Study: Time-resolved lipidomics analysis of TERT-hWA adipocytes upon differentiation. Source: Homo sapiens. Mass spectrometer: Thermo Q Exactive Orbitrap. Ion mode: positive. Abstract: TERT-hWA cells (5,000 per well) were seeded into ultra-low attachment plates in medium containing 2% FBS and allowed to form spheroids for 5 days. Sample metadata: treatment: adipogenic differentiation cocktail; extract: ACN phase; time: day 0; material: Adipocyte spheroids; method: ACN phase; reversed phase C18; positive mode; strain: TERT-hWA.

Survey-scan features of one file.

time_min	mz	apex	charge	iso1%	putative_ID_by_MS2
0.90	299.110	1.2e6	-	-
0.90	255.157	7.6e5	-	-
0.90	252.217	3.6e5	-	-
0.90	495.129	3.6e5	-	-
0.90	277.128	2.9e5	-	-
0.90	315.178	2.7e5	-	-
0.90	293.173	2.0e5	-	-
0.90	365.301	1.8e5	-	-
0.95	451.165	3.1e6	1	20
0.95	468.192	2.8e6	1	21
0.95	261.110	2.0e6	1	15
0.95	496.223	4.8e5	-	-
0.95	377.230	2.1e5	-	-
0.99	299.269	2.2e6	-	-	C17H35N2O2+
0.99	379.246	6.0e5	-	-	C20H36NaO5+
0.99	279.093	5.9e5	1	20
0.99	299.183	3.0e5	-	-
1.04	504.276	3.4e6	1	28
1.04	329.005	1.1e6	-	-
1.04	503.281	9.0e5	-	-
1.04	481.201	7.8e5	-	-
1.04	277.178	6.8e5	-	-
1.04	372.066	6.3e5	-	-
1.04	374.063	5.8e5	-	-
1.04	300.253	4.0e5	-	-
1.04	323.146	3.7e5	-	-
1.04	272.186	3.4e5	-	-
1.04	317.136	2.8e5	-	-
1.04	300.217	2.2e5	-	-
1.08	460.270	1.1e8	1	29	C26H38NO6+
1.08	437.194	1.3e7	1	25
1.08	453.168	1.3e7	1	26
1.08	327.008	1.1e6	-	-
1.08	318.191	8.6e5	-	-	C15H28NO6+
1.08	503.310	6.2e5	1	30
1.08	375.337	5.7e5	-	-	C24H43N2O+
1.08	331.002	3.1e5	-	-
1.08	346.223	2.7e5	-	-
1.08	340.212	2.0e5	-	-
1.08	294.228	1.9e5	-	-
1.08	311.185	1.9e5	-	-
1.13	432.238	7.5e7	1	27
1.13	415.212	3.7e7	1	26
1.13	446.254	2.8e6	1	24	C25H36NO6+
1.13	488.301	1.4e6	1	35
1.13	281.138	1.1e6	1	14	C15H21O5+
1.13	474.285	1.1e6	1	28
1.13	502.317	7.1e5	-	-
1.13	516.333	6.0e5	1	31
1.13	502.281	4.3e5	-	-
1.13	846.442	3.9e5	-	-
1.13	271.188	3.7e5	-	-
1.13	441.207	3.4e5	-	-
1.13	397.201	3.4e5	1	24
1.13	295.118	2.7e5	-	-
1.22	321.243	6.4e5	1	20
1.22	384.311	5.3e5	1	19
1.22	361.235	4.5e5	1	24
1.22	338.269	2.0e5	-	-
1.22	279.195	1.8e5	-	-
1.26	432.251	2.7e7	1	25
1.26	387.193	1.5e7	1	20
1.26	404.220	9.2e6	1	21
1.26	409.175	8.5e6	1	21
1.26	425.150	3.2e6	1	22
1.26	458.248	1.1e6	1	22
1.26	450.202	6.6e5	-	-
1.26	418.236	5.7e5	1	27
1.26	488.315	4.7e5	-	-
1.26	290.269	4.7e5	1	20
1.26	343.296	3.1e5	1	21	C19H39N2O3+
1.26	324.275	2.8e5	-	-	C16H38NO5+
1.26	307.248	2.7e5	-	-	C16H35O5+
1.26	457.252	2.4e5	-	-
1.26	435.171	1.9e5	-	-
1.31	272.259	4.6e5	1	15
1.35	354.285	9.2e6	-	-	C17H40NO6+
1.35	382.317	9.2e5	-	-
1.35	372.136	2.8e5	-	-
1.40	304.300	3.9e5	1	23	C21H38N [M]+
1.40	360.311	2.7e5	1	21
1.40	332.280	2.1e5	-	-
1.44	320.207	1.1e6	-	-
1.44	348.238	1.0e6	-	-
1.49	322.238	1.9e6	1	20
1.53	294.207	1.9e6	1	19	C17H28NO3+
1.53	388.212	4.8e5	-	-
1.53	343.154	2.0e5	-	-
1.53	360.181	1.7e5	-	-
1.58	311.183	2.8e5	-	-
1.63	313.285	1.2e6	-	-	C18H37N2O2+
1.63	267.196	9.3e5	1	17	C16H27O3+
1.63	312.254	4.4e5	-	-
1.63	796.543	2.6e5	-	-	C40H78NO14+
1.63	358.343	2.4e5	-	-
1.67	358.202	3.0e6	1	23	C21H28NO4+
1.67	313.144	1.6e6	1	21
1.67	708.490	7.4e5	1	40
1.67	335.126	6.3e5	1	20
1.67	752.517	4.4e5	1	49
